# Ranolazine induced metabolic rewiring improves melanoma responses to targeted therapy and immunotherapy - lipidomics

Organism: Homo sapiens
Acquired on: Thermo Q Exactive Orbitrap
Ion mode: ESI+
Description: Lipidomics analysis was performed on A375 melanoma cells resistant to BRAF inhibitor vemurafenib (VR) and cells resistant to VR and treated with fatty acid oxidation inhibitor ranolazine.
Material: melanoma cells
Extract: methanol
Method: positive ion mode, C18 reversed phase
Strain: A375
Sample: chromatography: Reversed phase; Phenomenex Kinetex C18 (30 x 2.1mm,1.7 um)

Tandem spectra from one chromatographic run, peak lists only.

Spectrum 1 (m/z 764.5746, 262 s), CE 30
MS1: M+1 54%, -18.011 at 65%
mz_values = [58.8896,92.1036,102.1283,292.2963];
intensity_values = [5,19,100,8];

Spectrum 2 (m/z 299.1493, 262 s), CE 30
mz_values = [54.9686,92.0642,92.1043,113.0602,123.0809,123.1177,209.0557,225.1271,232.1882,253.3053];
intensity_values = [47,52,63,100,61,73,65,83,56,60];

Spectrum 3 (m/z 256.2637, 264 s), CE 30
mz_values = [52.0684,63.8945,72.0381,92.1051,111.9014,211.8204,256.2635];
intensity_values = [15,17,20,25,22,19,100];

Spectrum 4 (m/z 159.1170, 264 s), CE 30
mz_values = [74.0609,81.0708,92.1027,98.9760,98.9848,99.0447,99.0554,99.0812,118.1230,132.9091,144.0938,159.1172];
intensity_values = [11,16,16,13,29,25,16,33,32,9,17,100];

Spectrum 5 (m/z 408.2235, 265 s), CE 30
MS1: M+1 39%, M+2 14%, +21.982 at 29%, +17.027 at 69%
mz_values = [98.9852,120.9590,166.0129,203.7577,277.2926];
intensity_values = [77,80,100,77,88];

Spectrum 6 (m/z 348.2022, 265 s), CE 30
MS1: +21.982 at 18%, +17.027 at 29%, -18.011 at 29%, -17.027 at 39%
mz_values = [92.1022,121.9387,138.0511,169.0867];
intensity_values = [93,62,54,100];

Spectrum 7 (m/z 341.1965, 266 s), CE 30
mz_values = [57.0708,69.0707,71.0868,81.0704,92.1055,109.1014,123.1177,173.0971,187.8546];
intensity_values = [77,66,78,84,87,100,78,72,68];

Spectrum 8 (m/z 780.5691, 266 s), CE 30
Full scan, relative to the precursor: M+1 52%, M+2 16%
mz_values = [92.1047,118.1231,341.3796,626.3875];
intensity_values = [25,100,21,21];

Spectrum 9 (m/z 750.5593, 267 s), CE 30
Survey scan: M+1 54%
mz_values = [80.0991,88.1128,92.1034,152.8510];
intensity_values = [4,100,5,4];

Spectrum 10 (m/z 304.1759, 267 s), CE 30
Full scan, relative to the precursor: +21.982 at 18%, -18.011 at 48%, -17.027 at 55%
mz_values = [64.0925,73.9406,92.1019,101.0602];
intensity_values = [68,81,100,92];

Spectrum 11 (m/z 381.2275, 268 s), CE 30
mz_values = [71.0299,92.1048,97.0662,123.0812];
intensity_values = [48,100,65,55];

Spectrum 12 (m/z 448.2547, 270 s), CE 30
mz_values = [75.8789,86.0294,88.1129,135.0802,209.1181,239.2093,282.8772,301.2873,321.1973,347.1766,423.1362];
intensity_values = [18,23,100,28,29,22,28,24,23,21,24];

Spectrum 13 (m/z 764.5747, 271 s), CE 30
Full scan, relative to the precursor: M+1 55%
mz_values = [64.9934,80.0794,102.1284,265.2949,475.4016,527.2983,618.6395,694.5045];
intensity_values = [6,7,100,7,8,9,9,10];

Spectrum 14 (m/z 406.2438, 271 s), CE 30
mz_values = [86.9560,88.1128,92.1004,92.1054,135.0350,169.0856,263.7310];
intensity_values = [43,61,71,100,50,67,53];

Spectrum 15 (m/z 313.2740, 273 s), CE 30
mz_values = [69.0706,81.0709,85.1022,91.0547,92.1036,95.0864,101.0610,109.1018,137.0967,185.0966,204.2244,244.9344,313.2725];
intensity_values = [38,55,40,100,71,56,41,54,41,66,42,40,70];

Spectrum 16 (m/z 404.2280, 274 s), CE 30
mz_values = [50.6892,54.0003,74.6938,88.1128,92.1059,214.2823];
intensity_values = [37,33,36,100,34,46];

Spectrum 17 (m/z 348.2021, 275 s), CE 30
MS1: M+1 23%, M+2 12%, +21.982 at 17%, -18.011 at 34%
mz_values = [91.8777,92.1035,152.1689,161.0455,169.0862,243.1658,338.0250];
intensity_values = [32,57,37,34,100,33,37];

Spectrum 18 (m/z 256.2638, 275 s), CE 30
mz_values = [65.0212,91.0990,92.1044,100.0662,121.8711,158.9223,189.9876,256.2623];
intensity_values = [15,17,28,16,21,18,16,100];

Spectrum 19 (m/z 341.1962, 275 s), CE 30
mz_values = [61.9821,92.1029,97.0655,173.0966];
intensity_values = [53,90,73,100];

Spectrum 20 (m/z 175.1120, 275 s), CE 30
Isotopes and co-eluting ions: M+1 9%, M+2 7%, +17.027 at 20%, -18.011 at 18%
mz_values = [71.9639,105.0701,119.0862,133.1014,147.1164,157.1008,164.1655,175.1111];
intensity_values = [12,15,21,31,30,16,14,100];

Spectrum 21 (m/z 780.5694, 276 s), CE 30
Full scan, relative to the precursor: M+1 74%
mz_values = [92.1038,118.1231,156.1588,174.9518,499.3950];
intensity_values = [25,100,16,15,18];

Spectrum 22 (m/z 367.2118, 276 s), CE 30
mz_values = [81.0580,116.1253,123.0813,279.3239,339.2528];
intensity_values = [65,84,100,100,88];

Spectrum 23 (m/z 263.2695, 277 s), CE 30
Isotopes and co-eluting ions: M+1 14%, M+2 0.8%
mz_values = [72.0816,86.0971,90.0919,118.1231,132.1385,146.1540,161.0652];
intensity_values = [1,3,2,2,100,10,1];

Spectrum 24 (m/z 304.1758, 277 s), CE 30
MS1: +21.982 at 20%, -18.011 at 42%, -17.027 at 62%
mz_values = [84.0692,92.1026,99.0446,100.9939,113.0613,116.9902,197.1481,250.1820];
intensity_values = [91,84,93,98,92,95,97,100];

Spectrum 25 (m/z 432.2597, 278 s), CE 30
mz_values = [88.0124,88.1127,138.8176,147.9638,235.8739,293.3069,424.3073];
intensity_values = [25,100,28,26,33,39,31];

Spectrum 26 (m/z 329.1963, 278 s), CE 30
mz_values = [64.9568,92.1032,98.9848,102.1281,248.0138];
intensity_values = [67,84,84,100,76];

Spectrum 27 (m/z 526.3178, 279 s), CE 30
mz_values = [88.1128,102.1285,117.8926,135.0809,209.1177,450.9827];
intensity_values = [100,41,30,52,85,31];

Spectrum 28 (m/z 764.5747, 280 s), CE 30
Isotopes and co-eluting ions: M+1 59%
mz_values = [62.0654,102.1284,105.8527,410.4142,492.7824,758.2642];
intensity_values = [8,100,9,10,11,10];

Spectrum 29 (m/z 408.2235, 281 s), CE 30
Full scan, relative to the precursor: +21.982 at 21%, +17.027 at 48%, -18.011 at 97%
mz_values = [52.5446,68.8376,73.4448,73.6985,74.7208,87.7458,88.1125,91.4794,92.1029,113.2418,226.0643,241.5489];
intensity_values = [45,52,46,55,48,50,48,51,100,50,56,55];

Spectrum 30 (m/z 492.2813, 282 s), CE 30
mz_values = [88.1126,102.1284,121.9275,146.0726,160.9361,487.3708];
intensity_values = [100,44,39,35,37,41];

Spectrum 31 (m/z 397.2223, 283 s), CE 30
mz_values = [78.0600,92.1026,97.0655,151.1479,251.7208,329.2407,333.6513,335.8896];
intensity_values = [54,100,58,69,67,66,69,74];

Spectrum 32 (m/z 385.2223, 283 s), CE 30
mz_values = [59.0615,81.9986,88.0407,88.1129,92.1003,92.1055,97.0654,173.8750,245.1229];
intensity_values = [48,50,48,54,86,100,51,55,50];

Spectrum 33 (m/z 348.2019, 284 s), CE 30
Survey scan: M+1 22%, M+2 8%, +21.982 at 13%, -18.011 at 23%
mz_values = [92.1029,167.9076,169.0858,213.9199];
intensity_values = [52,31,100,34];

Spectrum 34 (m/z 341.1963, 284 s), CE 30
mz_values = [57.0707,92.1032,95.0864,97.0651,137.0967,173.0963];
intensity_values = [79,87,77,70,77,100];

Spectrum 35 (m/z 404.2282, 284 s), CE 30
mz_values = [88.1128,115.1457,123.0527,169.0846,282.8783,357.2885];
intensity_values = [100,54,63,74,68,63];

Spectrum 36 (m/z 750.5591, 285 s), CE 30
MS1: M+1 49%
mz_values = [54.0209,60.0843,63.9404,69.9060,88.1128,92.1044,155.8848];
intensity_values = [6,6,5,7,100,13,8];

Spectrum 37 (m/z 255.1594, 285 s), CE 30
mz_values = [92.1041,109.1018,121.1016,195.1379];
intensity_values = [64,100,64,91];

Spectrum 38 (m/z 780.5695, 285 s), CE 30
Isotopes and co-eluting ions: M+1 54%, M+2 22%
mz_values = [90.0088,92.1031,101.9190,118.1230,170.1288,215.2559,288.9012,299.2479,307.0343,487.3199,490.8586,521.6172,603.5264,653.5106];
intensity_values = [29,68,29,100,28,33,29,29,33,31,33,33,43,38];

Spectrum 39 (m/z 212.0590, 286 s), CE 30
mz_values = [83.1124,98.0607,100.0763,108.0899,212.0587];
intensity_values = [8,8,28,8,100];

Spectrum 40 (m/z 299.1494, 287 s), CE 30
mz_values = [57.0362,60.9483,92.1032,109.1016,201.7825,263.8727,276.1014,294.8964];
intensity_values = [50,48,100,71,62,77,60,71];
